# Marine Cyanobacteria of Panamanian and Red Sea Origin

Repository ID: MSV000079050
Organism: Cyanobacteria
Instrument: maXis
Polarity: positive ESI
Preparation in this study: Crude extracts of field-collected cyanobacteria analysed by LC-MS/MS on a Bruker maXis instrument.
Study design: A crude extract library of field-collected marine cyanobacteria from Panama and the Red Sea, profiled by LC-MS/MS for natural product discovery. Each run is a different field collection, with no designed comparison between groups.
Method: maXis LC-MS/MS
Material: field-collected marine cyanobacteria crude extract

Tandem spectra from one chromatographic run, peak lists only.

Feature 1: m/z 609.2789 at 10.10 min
435.220 0.049, 449.230 0.033, 450.235 0.031, 463.215 0.079, 464.232 0.033, 477.229 0.081, 478.232 0.076, 479.233 0.075, 493.252 0.032, 521.215 0.070
531.240 0.030, 533.251 0.053, 535.228 0.062, 536.236 0.068, 548.240 0.079, 549.246 0.050, 550.257 0.411, 551.259 0.172, 552.264 0.047, 564.158 0.107
566.156 0.057, 582.163 0.052, 607.253 0.159, 607.344 0.031, 607.409 0.050, 607.495 0.029, 607.580 0.029, 609.272 1.000

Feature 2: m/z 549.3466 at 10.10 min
121.068 0.256, 179.074 0.291, 207.067 0.454, 225.076 1.000, 257.231 0.225, 265.065 0.476, 295.199 0.445, 332.237 0.260, 377.192 0.842, 378.038 0.278
378.194 0.225, 422.192 0.225, 422.344 0.282, 437.212 0.515, 438.218 0.264, 474.690 0.286, 477.324 0.295, 489.317 0.383, 491.206 0.282, 503.371 0.291
531.392 0.220, 533.281 0.326, 534.279 0.251, 535.480 0.269, 546.374 0.476, 546.414 0.322, 547.325 0.251, 547.376 0.520

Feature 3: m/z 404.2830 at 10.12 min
96.936 0.034, 98.061 0.225, 105.069 0.032, 120.041 0.023, 120.082 0.023, 123.968 0.024, 126.053 0.074, 148.037 0.568, 148.120 0.033, 149.038 0.071
149.095 0.023, 154.077 0.031, 176.104 0.040, 221.177 0.028, 222.108 0.022, 230.169 0.036, 235.110 0.030, 247.150 0.033, 250.182 0.048, 266.168 0.023
279.233 0.024, 402.295 0.045, 402.324 0.044, 404.277 1.000

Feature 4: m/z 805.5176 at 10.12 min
203.051 0.020, 224.084 0.017, 243.084 0.026, 313.205 0.019, 331.208 0.018, 333.204 0.045, 334.215 0.032, 404.290 0.016, 423.312 0.016, 439.193 0.019
463.304 0.048, 464.305 0.033, 478.050 0.018, 495.292 0.169, 496.291 0.086, 497.283 0.025, 497.316 0.023, 505.846 0.017, 551.280 0.063, 551.433 0.017
552.287 0.015, 598.906 0.017, 643.443 0.026, 707.434 0.017, 802.484 0.039, 803.472 0.016, 803.510 0.025, 805.508 1.000

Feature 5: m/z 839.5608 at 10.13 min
185.040 0.208, 311.255 0.166, 333.214 0.232, 365.228 0.423, 366.239 0.274, 404.273 0.253, 430.294 0.448, 455.307 0.174, 457.314 0.278, 461.352 0.208
463.303 1.000, 481.309 0.220, 497.305 0.423, 498.313 0.295, 501.328 0.166, 533.252 0.311, 535.277 0.187, 551.325 0.187, 583.314 0.266, 587.462 0.183
615.499 0.344, 670.427 0.245, 796.397 0.237, 805.511 0.311, 808.513 0.257, 836.510 0.179, 836.736 0.162, 837.461 0.328

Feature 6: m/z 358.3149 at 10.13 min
67.075 0.060, 97.099 0.061, 103.050 0.041, 105.069 0.172, 107.082 0.054, 122.093 0.085, 133.107 0.053, 134.045 0.059, 144.911 0.061, 152.053 0.054
313.205 0.037, 338.344 0.040, 356.292 0.043, 358.310 1.000

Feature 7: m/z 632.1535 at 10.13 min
111.113 0.084, 140.069 0.074, 173.038 0.075, 248.139 0.079, 251.093 0.125, 263.127 0.125, 269.099 0.081, 286.271 0.078, 313.201 0.092, 313.275 0.097
331.215 0.095, 460.274 0.075, 476.216 0.078, 501.232 0.097, 523.245 0.090, 535.221 0.084, 544.095 0.109, 545.098 0.125, 546.101 0.083, 549.251 0.118
551.435 0.120, 552.443 0.075, 572.398 0.097, 575.359 0.098, 629.410 0.084, 629.508 0.152, 630.524 0.137, 632.145 1.000

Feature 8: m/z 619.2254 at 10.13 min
236.114 0.089, 280.193 0.074, 297.144 0.076, 297.230 0.114, 299.215 0.085, 347.237 0.080, 363.036 0.112, 396.285 0.079, 457.204 0.084, 472.225 0.787
473.230 0.144, 474.236 0.483, 475.245 0.315, 476.217 0.107, 484.184 0.097, 498.206 0.183, 499.214 0.101, 500.223 0.090, 514.728 0.076, 516.190 0.090
543.210 0.104, 544.206 0.099, 545.219 0.080, 561.342 0.074, 575.226 0.230, 601.464 0.091, 617.419 0.202, 619.220 1.000

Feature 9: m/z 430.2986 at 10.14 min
68.932 0.030, 93.069 0.039, 106.915 0.029, 114.091 0.031, 131.085 0.021, 160.079 0.034, 172.112 0.025, 195.981 0.037, 266.135 0.023, 269.143 0.025
302.350 0.029, 311.303 0.021, 318.172 0.088, 411.321 0.022, 427.328 0.038, 427.384 0.023, 428.340 0.026, 428.432 0.048, 430.294 1.000

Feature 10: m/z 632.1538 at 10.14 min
188.078 0.060, 251.096 0.127, 295.196 0.110, 312.146 0.070, 313.208 0.126, 324.149 0.052, 331.213 0.073, 351.114 0.077, 373.186 0.054, 404.212 0.059
460.268 0.178, 461.268 0.085, 463.228 0.081, 475.213 0.056, 520.289 0.053, 545.099 0.084, 547.234 0.056, 549.245 0.094, 551.429 0.146, 553.393 0.058
570.506 0.057, 572.396 0.087, 575.348 0.085, 629.228 0.062, 629.513 0.059, 630.236 0.071, 630.440 0.084, 632.147 1.000

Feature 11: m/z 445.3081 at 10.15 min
113.982 0.069, 123.117 0.073, 139.087 0.273, 148.117 0.065, 161.069 0.114, 167.080 0.060, 179.060 0.064, 181.051 0.063, 183.119 0.108, 190.075 0.055
199.058 0.105, 207.073 0.083, 257.250 0.060, 294.229 0.057, 295.193 0.088, 303.741 0.056, 313.204 0.087, 326.179 0.065, 361.272 0.055, 400.286 0.080
404.268 0.086, 418.091 0.064, 442.251 0.071, 442.324 0.065, 443.262 0.054, 443.322 0.072, 443.357 0.126, 445.304 1.000

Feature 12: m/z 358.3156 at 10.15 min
103.054 0.051, 105.070 0.296, 106.072 0.067, 108.965 0.054, 122.094 0.062, 135.116 0.063, 157.044 0.053, 179.079 0.053, 206.161 0.065, 237.219 0.094
330.155 0.055, 341.302 0.042, 342.307 0.081, 356.354 0.078, 358.312 1.000

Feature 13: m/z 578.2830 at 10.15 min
143.090 0.056, 229.201 0.063, 292.154 0.084, 319.249 0.056, 329.265 0.056, 365.253 0.056, 420.236 0.051, 459.257 0.052, 462.678 0.053, 475.265 0.059
476.224 0.055, 488.216 0.070, 503.248 0.340, 503.394 0.058, 504.247 0.214, 506.211 0.060, 506.292 0.120, 507.293 0.056, 509.239 0.069, 532.268 0.077
534.293 0.152, 535.276 0.066, 537.344 0.080, 550.279 0.122, 551.283 0.056, 575.333 0.052, 575.468 0.076, 578.278 1.000

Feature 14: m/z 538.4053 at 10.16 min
98.060 0.159, 109.101 0.117, 223.062 0.274, 225.042 0.137, 236.124 0.133, 252.171 0.125, 266.993 0.162, 356.067 0.215, 371.102 0.440, 420.224 0.141
446.320 0.135, 473.187 0.143, 473.262 0.121, 477.254 0.125, 499.318 0.121, 500.278 0.123, 504.238 0.133, 505.337 0.188, 513.732 0.155, 517.249 0.297
534.254 0.145, 535.262 1.000, 535.320 0.219, 535.375 0.143, 536.272 0.358, 536.330 0.286, 536.414 0.168, 538.400 0.967

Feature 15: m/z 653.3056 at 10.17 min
372.209 0.035, 451.211 0.073, 465.234 0.044, 466.234 0.099, 476.228 0.047, 489.237 0.040, 492.214 0.083, 493.259 0.061, 494.266 0.103, 495.274 0.056
503.247 0.060, 505.263 0.045, 509.213 0.054, 521.254 0.080, 522.257 0.066, 523.263 0.063, 537.254 0.046, 538.259 0.165, 539.263 0.147, 540.267 0.048
549.248 0.165, 565.245 0.083, 566.246 0.061, 567.259 0.053, 568.269 0.044, 611.245 0.049, 636.333 0.056, 653.298 1.000

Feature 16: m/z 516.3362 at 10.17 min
95.085 0.058, 96.087 0.066, 103.075 0.051, 109.101 0.053, 117.089 0.039, 123.116 0.050, 133.034 0.046, 137.131 0.039, 202.122 0.106, 203.125 0.052
213.220 0.038, 221.116 0.039, 221.226 0.071, 230.117 0.061, 239.236 0.555, 240.240 0.172, 257.248 0.624, 258.251 0.102, 266.135 0.040, 275.258 0.156
276.261 0.037, 301.221 0.156, 303.223 0.041, 344.186 0.072, 456.307 0.039, 457.316 0.037, 513.423 0.056, 516.330 1.000

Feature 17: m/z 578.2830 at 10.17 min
223.112 0.057, 292.154 0.076, 348.228 0.065, 419.228 0.045, 420.229 0.065, 422.246 0.049, 433.239 0.083, 461.238 0.048, 463.162 0.049, 475.272 0.052
477.248 0.048, 488.225 0.081, 489.281 0.047, 490.297 0.167, 503.244 0.528, 504.248 0.178, 505.224 0.066, 506.227 0.051, 506.290 0.208, 508.301 0.049
517.279 0.049, 532.274 0.100, 534.286 0.161, 550.281 0.163, 551.285 0.054, 575.358 0.052, 576.474 0.061, 578.276 1.000

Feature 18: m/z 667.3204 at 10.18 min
311.261 0.081, 331.212 0.081, 375.264 0.097, 432.368 0.064, 485.231 0.071, 489.219 0.067, 491.211 0.083, 508.407 0.062, 529.221 0.065, 531.252 0.108
547.228 0.135, 548.243 0.145, 558.216 0.064, 562.288 0.115, 575.229 0.062, 578.209 0.065, 579.260 0.071, 589.280 0.185, 590.292 0.087, 599.258 0.064
607.257 0.086, 607.434 0.101, 626.248 0.071, 635.281 0.095, 649.301 0.174, 650.307 0.112, 651.433 0.060, 667.313 1.000

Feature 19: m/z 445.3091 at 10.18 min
98.059 0.405, 124.059 0.313, 126.055 0.447, 127.056 0.211, 131.082 0.222, 139.088 0.641, 140.091 0.176, 148.037 0.324, 181.051 0.320, 189.062 0.155
200.076 0.176, 208.136 0.201, 232.180 0.204, 243.108 0.173, 251.103 0.208, 276.225 0.215, 294.238 0.845, 303.234 0.204, 331.223 0.201, 361.268 0.155
404.274 1.000, 405.278 0.391, 406.300 0.151, 409.303 0.169, 413.850 0.215, 427.385 0.313, 442.306 0.215, 443.241 0.176

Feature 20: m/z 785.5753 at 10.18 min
148.037 0.316, 149.040 0.031, 250.176 0.026, 250.246 0.021, 266.165 0.023, 309.241 0.023, 311.261 0.023, 365.306 0.023, 404.277 1.000, 405.281 0.287
406.285 0.035, 446.308 0.022, 474.376 0.049, 493.277 0.048, 532.458 0.027, 604.466 0.042, 782.589 0.023, 782.608 0.030, 783.556 0.024

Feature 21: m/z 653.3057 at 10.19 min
451.213 0.076, 465.227 0.063, 466.237 0.105, 477.266 0.046, 478.265 0.036, 492.218 0.037, 493.257 0.068, 494.266 0.061, 495.273 0.038, 503.243 0.080
504.242 0.039, 505.263 0.034, 521.257 0.114, 522.254 0.065, 523.265 0.077, 524.271 0.051, 537.246 0.067, 538.258 0.299, 539.262 0.214, 540.268 0.090
547.233 0.056, 549.250 0.162, 550.252 0.055, 565.246 0.168, 566.249 0.153, 567.259 0.089, 611.248 0.100, 653.298 1.000

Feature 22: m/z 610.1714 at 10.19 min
216.136 0.055, 251.092 0.079, 269.103 0.069, 308.148 0.059, 333.201 0.057, 453.113 0.061, 478.246 0.063, 481.144 0.077, 482.154 0.086, 508.140 0.077
520.168 0.075, 534.118 0.059, 536.120 0.073, 549.135 0.100, 550.119 0.076, 550.258 0.102, 551.124 0.066, 564.158 0.962, 565.160 0.387, 565.270 0.059
566.157 0.407, 567.159 0.198, 582.169 0.203, 583.166 0.108, 584.166 0.152, 607.257 0.093, 608.257 0.058, 610.163 1.000

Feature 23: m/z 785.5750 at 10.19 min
98.060 0.047, 98.984 0.021, 109.103 0.026, 126.059 0.052, 148.037 0.239, 149.039 0.022, 184.073 0.032, 221.177 0.024, 236.146 0.040, 250.175 0.043
365.307 0.026, 404.278 1.000, 405.281 0.351, 406.280 0.072, 408.307 0.031, 409.311 0.030, 430.292 0.022, 463.300 0.022, 493.275 0.035, 494.275 0.020
535.289 0.047, 548.402 0.024, 585.452 0.025, 605.467 0.023, 782.517 0.020, 782.597 0.023, 783.583 0.020

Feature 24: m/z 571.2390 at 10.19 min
136.084 0.023, 159.119 0.043, 176.155 0.023, 273.104 0.022, 275.204 0.037, 293.209 0.036, 316.194 0.022, 333.214 0.023, 359.676 0.025, 431.907 0.024
483.176 0.131, 489.341 0.021, 497.195 0.046, 498.201 0.181, 499.202 0.112, 500.207 0.027, 500.458 0.026, 509.236 0.025, 512.217 0.026, 551.518 0.033
553.220 0.041, 554.227 0.020, 556.208 0.028, 557.216 0.025, 568.371 0.041, 569.379 0.052, 569.536 0.134, 571.234 1.000

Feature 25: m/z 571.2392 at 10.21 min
149.023 0.024, 150.026 0.017, 176.041 0.018, 215.140 0.017, 275.204 0.020, 275.248 0.017, 469.166 0.019, 470.367 0.019, 481.216 0.021, 483.180 0.047
484.176 0.057, 488.339 0.026, 497.190 0.022, 498.199 0.165, 499.206 0.066, 500.206 0.027, 509.230 0.046, 553.225 0.045, 554.215 0.021, 556.204 0.055
557.215 0.023, 568.251 0.021, 568.438 0.030, 569.263 0.024, 569.380 0.019, 569.523 0.045, 569.573 0.018, 571.232 1.000

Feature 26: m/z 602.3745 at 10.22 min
149.137 0.361, 195.121 0.337, 201.126 0.622, 210.092 0.337, 219.137 0.390, 228.138 0.861, 246.147 0.727, 247.129 0.355, 260.177 0.337, 274.144 0.570
292.154 0.692, 313.271 0.465, 325.221 0.436, 334.128 0.512, 370.198 1.000, 403.199 0.436, 427.247 0.390, 430.217 0.733, 436.290 0.337, 482.322 0.517
483.326 0.401, 490.234 0.366, 542.336 0.709, 543.340 0.547, 582.385 0.419, 599.432 0.512, 600.250 0.500, 600.404 0.471

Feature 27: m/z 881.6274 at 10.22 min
83.902 0.084, 158.029 0.087, 230.147 0.090, 257.193 0.055, 303.031 0.086, 313.127 0.065, 404.284 0.060, 440.309 0.058, 441.293 0.077, 445.302 0.151
445.351 0.058, 459.315 0.093, 463.305 0.142, 498.199 0.087, 510.742 0.106, 516.330 0.148, 537.389 0.186, 549.256 0.068, 550.259 0.061, 553.237 0.084
571.231 0.350, 572.230 0.128, 793.699 0.083, 877.664 0.093, 878.529 0.057, 879.563 0.110, 879.670 0.058, 881.617 1.000

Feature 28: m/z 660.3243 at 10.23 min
133.101 0.053, 215.146 0.071, 236.148 0.049, 276.169 0.075, 313.158 0.068, 346.310 0.071, 422.354 0.110, 432.366 0.106, 434.247 0.059, 447.219 0.110
461.238 0.329, 462.232 0.119, 474.235 0.046, 504.286 0.068, 505.326 0.046, 532.257 0.047, 533.259 0.093, 534.261 0.807, 535.270 1.000, 536.271 0.215
537.278 0.120, 578.282 0.054, 657.363 0.079, 657.582 0.053, 658.304 0.060, 658.369 0.085, 658.423 0.049, 660.316 0.849

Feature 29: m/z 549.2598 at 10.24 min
420.230 0.048, 421.238 0.121, 422.240 0.033, 433.204 0.026, 447.181 0.103, 448.186 0.028, 448.222 0.032, 460.224 0.029, 461.198 0.324, 462.200 0.093
474.205 0.029, 475.212 0.051, 476.221 1.000, 477.225 0.485, 478.230 0.095, 478.259 0.051, 488.221 0.103, 489.227 0.175, 490.231 0.045, 493.260 0.135
494.262 0.041, 503.245 0.633, 504.247 0.316, 505.252 0.057, 521.256 0.563, 522.259 0.258, 523.260 0.041, 534.225 0.039

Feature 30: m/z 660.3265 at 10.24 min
377.242 0.092, 379.323 0.063, 381.237 0.078, 387.250 0.084, 433.231 0.059, 433.366 0.085, 437.266 0.066, 447.221 0.204, 449.206 0.058, 460.238 0.080
461.231 0.378, 462.233 0.126, 474.235 0.078, 487.242 0.088, 490.264 0.088, 507.289 0.065, 517.263 0.100, 519.230 0.076, 533.236 0.069, 534.261 0.775
535.271 1.000, 536.272 0.426, 537.280 0.159, 576.482 0.082, 622.336 0.078, 657.320 0.057, 658.307 0.109, 658.542 0.054

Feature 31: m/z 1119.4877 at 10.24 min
274.892 0.027, 495.251 0.027, 516.346 0.027, 523.248 0.022, 533.255 0.184, 534.254 0.119, 535.268 0.365, 536.272 0.146, 537.274 0.062, 549.249 0.121
550.259 0.052, 550.559 0.021, 556.238 0.020, 570.495 0.027, 571.230 1.000, 571.327 0.027, 572.232 0.416, 573.237 0.119, 574.248 0.022, 579.305 0.022
587.213 0.038, 588.233 0.053, 589.235 0.027, 852.603 0.026, 866.943 0.027, 1117.613 0.034, 1119.473 0.113

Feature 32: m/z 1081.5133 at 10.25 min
533.255 0.488, 534.257 0.211, 535.269 1.000, 536.272 0.426, 537.276 0.087, 549.248 0.032, 571.233 0.028

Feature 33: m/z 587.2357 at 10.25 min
169.010 0.046, 237.127 0.064, 263.117 0.055, 271.180 0.052, 421.252 0.050, 455.222 0.182, 456.232 0.070, 457.226 0.078, 459.360 0.064, 482.208 0.116
483.214 0.152, 484.218 0.133, 496.187 0.046, 500.226 0.100, 511.219 0.120, 512.197 0.093, 514.246 0.047, 528.218 0.051, 543.236 0.059, 554.448 0.081
584.350 0.057, 584.412 0.064, 584.474 0.063, 585.283 0.097, 585.387 0.141, 585.442 0.099, 585.491 0.087, 587.227 1.000

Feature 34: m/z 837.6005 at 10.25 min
167.086 0.050, 184.076 0.037, 313.269 0.070, 418.291 0.040, 445.292 0.079, 446.310 0.039, 497.301 0.060, 549.268 0.082, 571.229 0.045, 587.465 0.057
640.883 0.071, 807.543 0.057, 833.631 0.057, 834.504 0.034, 834.661 0.059, 835.520 0.056, 837.590 1.000

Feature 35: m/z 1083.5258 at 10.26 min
533.255 0.159, 534.257 0.076, 535.271 1.000, 536.274 0.329, 537.276 0.077

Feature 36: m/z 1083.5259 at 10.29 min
533.256 0.108, 534.259 0.047, 535.272 1.000, 536.275 0.365, 537.277 0.065

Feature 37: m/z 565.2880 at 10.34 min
95.083 0.201, 107.085 0.118, 111.115 0.135, 121.101 0.140, 135.119 0.094, 143.106 0.081, 149.126 0.169, 167.179 0.122, 213.184 0.094, 247.241 0.254
265.253 1.000, 266.256 0.306, 283.265 0.677, 284.270 0.152, 397.157 0.084, 447.225 0.116, 449.226 0.141, 450.241 0.110, 460.229 0.200, 461.233 0.097
529.495 0.217, 533.265 0.115, 534.258 0.120, 537.282 0.105, 538.281 0.098, 547.268 0.246, 547.510 0.224, 565.280 0.805

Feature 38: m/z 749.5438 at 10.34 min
119.095 0.076, 309.242 0.053, 313.274 0.267, 314.287 0.058, 333.243 0.048, 335.253 0.057, 395.308 0.088, 403.250 0.066, 415.294 0.049, 421.256 0.063
430.303 0.082, 539.421 0.071, 585.454 0.079, 589.478 0.209, 745.589 0.102, 746.481 0.047, 747.510 0.073, 749.537 1.000

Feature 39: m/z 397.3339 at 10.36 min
94.982 0.613, 98.060 0.946, 106.077 0.667, 126.058 0.591, 134.069 0.527, 173.096 1.000, 220.148 0.624, 237.103 0.462, 339.228 0.871, 395.324 0.409

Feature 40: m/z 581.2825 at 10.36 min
46.902 0.045, 111.115 0.042, 139.089 0.051, 218.108 0.041, 229.080 0.041, 237.115 0.042, 297.230 0.045, 395.335 0.066, 411.214 0.048, 435.219 0.043
441.679 0.041, 449.229 0.082, 450.238 0.073, 476.217 0.044, 477.228 0.120, 478.230 0.050, 521.246 0.054, 521.393 0.072, 522.256 0.064, 522.397 0.050
538.268 0.063, 549.247 0.124, 550.254 0.274, 551.249 0.093, 553.286 0.063, 578.285 0.109, 579.274 0.047, 581.277 1.000

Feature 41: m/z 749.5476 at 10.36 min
109.105 0.485, 159.121 0.375, 185.137 0.360, 259.203 0.544, 313.272 0.279, 314.290 0.302, 333.243 0.279, 535.297 0.536, 585.453 0.610, 586.463 0.302
589.480 1.000, 590.480 0.478, 716.559 0.456, 729.576 0.294, 745.445 0.302, 745.589 0.492, 746.497 0.478, 746.588 0.338

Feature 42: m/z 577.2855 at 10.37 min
120.081 0.256, 139.088 0.232, 184.089 0.173, 322.182 0.169, 340.106 0.295, 449.230 0.244, 450.238 0.276, 476.223 0.516, 478.234 0.181, 493.249 0.185
504.213 0.189, 508.277 0.209, 517.236 0.236, 521.257 0.295, 522.269 0.280, 535.273 0.173, 537.276 0.283, 549.261 0.496, 550.259 0.236, 551.274 0.177
552.266 0.197, 553.284 0.291, 562.491 0.193, 575.254 0.197, 575.309 0.189, 575.362 0.248, 575.409 0.291, 577.278 1.000

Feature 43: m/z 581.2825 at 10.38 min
139.088 0.089, 195.105 0.056, 309.054 0.053, 322.176 0.062, 420.236 0.103, 449.226 0.059, 450.234 0.061, 450.266 0.086, 476.222 0.116, 477.227 0.071
477.254 0.075, 478.233 0.096, 479.171 0.056, 479.244 0.065, 485.323 0.056, 504.258 0.054, 521.196 0.091, 521.258 0.140, 522.254 0.072, 522.400 0.067
523.271 0.056, 531.224 0.058, 536.227 0.074, 537.284 0.070, 549.257 0.178, 550.257 0.208, 578.294 0.068, 581.277 1.000

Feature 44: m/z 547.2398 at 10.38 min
205.094 0.074, 377.210 0.091, 378.227 0.096, 422.246 0.073, 444.240 0.065, 448.177 0.093, 458.246 0.066, 460.219 0.096, 461.194 0.176, 475.205 0.068
475.245 0.127, 476.220 0.265, 477.219 0.097, 478.241 0.081, 487.207 0.182, 488.224 0.128, 492.243 0.073, 501.234 0.147, 502.240 0.117, 503.245 0.305
504.242 0.083, 519.234 0.170, 520.254 0.099, 521.251 0.104, 544.361 0.077, 545.365 0.105, 545.424 0.117, 547.235 1.000

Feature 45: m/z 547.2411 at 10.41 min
378.226 0.156, 403.235 0.161, 421.236 0.192, 434.245 0.158, 438.258 0.153, 447.180 0.317, 447.245 0.153, 460.217 0.190, 465.111 0.182, 472.176 0.158
474.114 0.161, 474.191 0.153, 475.249 0.179, 476.221 1.000, 487.215 0.636, 488.221 0.491, 488.275 0.166, 491.244 0.171, 493.251 0.249, 501.224 0.255
502.236 0.213, 503.244 0.620, 520.241 0.208, 521.245 0.294, 533.285 0.200, 544.366 0.203, 545.358 0.190, 545.396 0.195

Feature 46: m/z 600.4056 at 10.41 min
109.103 0.086, 139.085 0.391, 140.090 0.117, 142.049 0.066, 161.067 0.149, 184.097 0.115, 206.081 0.060, 233.127 0.098, 248.177 0.087, 249.090 0.056
256.133 0.052, 272.094 0.105, 292.134 0.056, 318.168 0.051, 344.155 0.142, 364.244 0.061, 383.737 0.074, 535.260 0.097, 585.827 0.084, 597.473 0.052
598.322 0.088, 598.461 0.115, 600.398 1.000

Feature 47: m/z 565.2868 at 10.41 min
109.103 0.430, 145.081 0.256, 223.139 0.372, 284.294 0.569, 299.125 0.256, 420.228 0.287, 449.228 0.332, 450.231 0.345, 462.244 0.395, 477.225 0.309
486.238 0.327, 488.256 0.381, 489.240 0.269, 490.233 0.318, 503.239 0.699, 506.213 0.318, 519.235 0.264, 521.252 0.367, 523.264 0.273, 533.255 0.677
534.255 0.408, 535.268 0.350, 537.290 0.386, 538.285 0.242, 549.234 0.287, 551.261 0.260, 562.346 0.399, 563.267 1.000

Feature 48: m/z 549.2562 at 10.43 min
207.153 0.090, 322.136 0.077, 421.237 0.106, 437.234 0.096, 438.227 0.069, 447.271 0.070, 460.220 0.147, 461.196 0.160, 473.210 0.082, 475.252 0.100
476.221 0.197, 477.228 0.217, 477.268 0.102, 487.210 0.244, 488.220 0.125, 491.255 0.079, 493.212 0.089, 501.228 0.216, 503.243 0.197, 504.245 0.099
519.238 0.090, 521.256 0.180, 522.259 0.089, 533.217 0.079, 533.285 0.069, 547.236 1.000, 547.369 0.140, 547.482 0.101

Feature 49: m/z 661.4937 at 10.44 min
109.105 0.242, 151.109 0.309, 228.098 0.182, 366.271 0.190, 381.301 0.171, 409.361 0.254, 471.282 0.294, 521.320 0.194, 537.221 0.151, 538.238 0.198
576.510 0.171, 577.282 0.171, 587.263 0.321, 641.413 0.262, 647.284 0.198, 648.289 0.175, 658.371 0.226, 658.460 0.186, 659.283 1.000, 659.398 0.234

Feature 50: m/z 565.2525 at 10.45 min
368.174 0.021, 420.230 0.192, 421.233 0.111, 434.247 0.021, 452.218 0.022, 461.228 0.026, 464.214 0.022, 475.247 0.045, 476.250 0.042, 477.195 0.030
477.265 0.060, 478.265 0.033, 491.209 0.026, 492.216 0.074, 493.258 0.092, 494.263 0.037, 503.245 0.256, 504.246 0.139, 505.237 0.035, 521.253 0.211
522.256 0.076, 537.247 0.149, 538.249 0.080, 539.252 0.023, 547.228 0.034, 562.319 0.020, 563.303 0.049, 565.245 1.000

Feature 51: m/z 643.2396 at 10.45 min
483.213 0.049, 493.180 0.064, 519.195 0.121, 520.178 0.055, 521.192 0.056, 533.182 0.058, 537.206 0.049, 538.211 0.050, 549.212 0.052, 550.200 0.074
551.203 0.059, 554.265 0.102, 557.214 0.047, 565.199 0.077, 584.214 0.050, 585.217 0.071, 586.212 0.059, 593.191 0.146, 595.188 0.072, 625.227 0.174
626.219 0.053, 627.216 0.084, 639.306 0.078, 640.314 0.099, 640.588 0.142, 641.322 0.054, 641.589 0.173, 643.230 1.000
